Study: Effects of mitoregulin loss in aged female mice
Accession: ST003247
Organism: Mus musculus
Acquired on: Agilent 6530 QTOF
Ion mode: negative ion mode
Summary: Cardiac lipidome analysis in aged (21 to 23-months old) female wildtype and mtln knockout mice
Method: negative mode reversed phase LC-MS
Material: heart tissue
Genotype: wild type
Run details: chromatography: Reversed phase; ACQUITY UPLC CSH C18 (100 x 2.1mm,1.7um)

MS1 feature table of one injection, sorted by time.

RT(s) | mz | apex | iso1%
25 | 113.0 | 3.4e2 | -
41 | 352.7 | 3.0e2 | -
44 | 371.0 | 4.7e2 | -
46 | 231.0 | 3.2e2 | -
47 | 293.0 | 4.4e2 | -
47 | 271.0 | 3.7e2 | -
47 | 203.1 | 2.8e2 | -
48 | 242.1 | 4.5e2 | -
48 | 253.1 | 4.3e2 | -
48 | 287.0 | 4.2e2 | -
48 | 213.0 | 4.0e2 | -
48 | 164.1 | 3.7e2 | -
48 | 209.1 | 3.6e2 | -
48 | 119.0 | 3.0e2 | -
48 | 196.9 | 3.0e2 | -
48 | 287.1 | 2.9e2 | -
48 | 229.0 | 2.3e2 | -
49 | 629.4 | 4.5e2 | -
49 | 225.0 | 4.0e2 | -
49 | 236.0 | 4.0e2 | -
49 | 241.1 | 3.4e2 | -
49 | 283.0 | 5.1e2 | -
49 | 103.0 | 4.9e2 | -
49 | 118.1 | 4.6e2 | -
49 | 157.0 | 4.2e2 | -
49 | 208.0 | 4.2e2 | -
49 | 295.1 | 4.1e2 | -
50 | 956.6 | 4.7e2 | -
50 | 173.0 | 3.5e2 | -
50 | 490.2 | 3.5e2 | -
50 | 812.5 | 3.1e2 | -
51 | 189.1 | 4.3e2 | -
51 | 1095.7 | 4.2e2 | -
51 | 187.0 | 3.3e2 | -
52 | 387.2 | 4.6e2 | -
53 | 121.0 | 5.2e2 | -
53 | 460.2 | 4.4e2 | -
53 | 331.1 | 3.9e2 | -
54 | 214.1 | 4.7e2 | -
54 | 228.2 | 3.2e2 | -
54 | 137.0 | 2.8e2 | -
61 | 162.0 | 5.1e2 | -
66 | 295.1 | 4.6e2 | -
66 | 193.1 | 3.4e2 | -
67 | 159.0 | 2.9e2 | -
68 | 469.4 | 4.5e2 | -
68 | 503.2 | 4.3e2 | -
68 | 282.2 | 3.4e2 | -
68 | 342.1 | 3.3e2 | -
70 | 253.1 | 5.0e2 | -
70 | 125.0 | 4.1e2 | -
70 | 269.1 | 3.7e2 | -
70 | 214.1 | 3.4e2 | -
71 | 388.2 | 4.8e2 | -
71 | 629.4 | 3.1e2 | -
71 | 835.4 | 2.7e2 | -
72 | 513.2 | 4.8e2 | -
73 | 462.2 | 3.9e2 | -
73 | 353.1 | 3.8e2 | -
73 | 241.1 | 3.8e2 | -
73 | 267.1 | 2.9e2 | -
74 | 247.2 | 3.1e2 | -
75 | 465.2 | 4.1e2 | -
75 | 223.2 | 3.0e2 | -
75 | 280.2 | 2.6e2 | -
76 | 300.2 | 5.1e2 | -
77 | 179.2 | 2.8e2 | -
78 | 367.1 | 4.5e2 | -
78 | 445.2 | 2.8e2 | -
78 | 333.1 | 4.0e2 | -
79 | 313.2 | 3.5e2 | -
84 | 349.2 | 4.9e2 | -
86 | 317.2 | 3.4e2 | -
86 | 289.1 | 2.6e2 | -
87 | 215.2 | 3.1e2 | -
88 | 363.2 | 4.7e2 | -
88 | 467.3 | 3.2e2 | -
91 | 430.3 | 2.9e2 | -
92 | 315.3 | 5.0e2 | -
92 | 484.3 | 4.6e2 | -
93 | 440.3 | 2.6e2 | -
94 | 251.2 | 5.1e2 | -
95 | 434.2 | 2.5e2 | -
99 | 318.7 | 3.9e2 | -
100 | 150.0 | 2.7e2 | -
100 | 386.2 | 5.3e2 | -
100 | 629.0 | 4.6e2 | -
100 | 471.3 | 4.5e2 | -
101 | 577.1 | 4.6e2 | -
102 | 537.1 | 3.1e2 | -
105 | 233.2 | 3.9e2 | -
109 | 460.3 | 3.6e2 | -
111 | 614.3 | 3.3e2 | -
112 | 221.2 | 2.8e2 | -
115 | 500.3 | 3.3e2 | -
117 | 297.2 | 4.0e2 | -
118 | 362.2 | 3.9e2 | -
126 | 422.3 | 2.9e2 | -
127 | 339.2 | 5.1e2 | -
127 | 295.2 | 2.5e2 | -
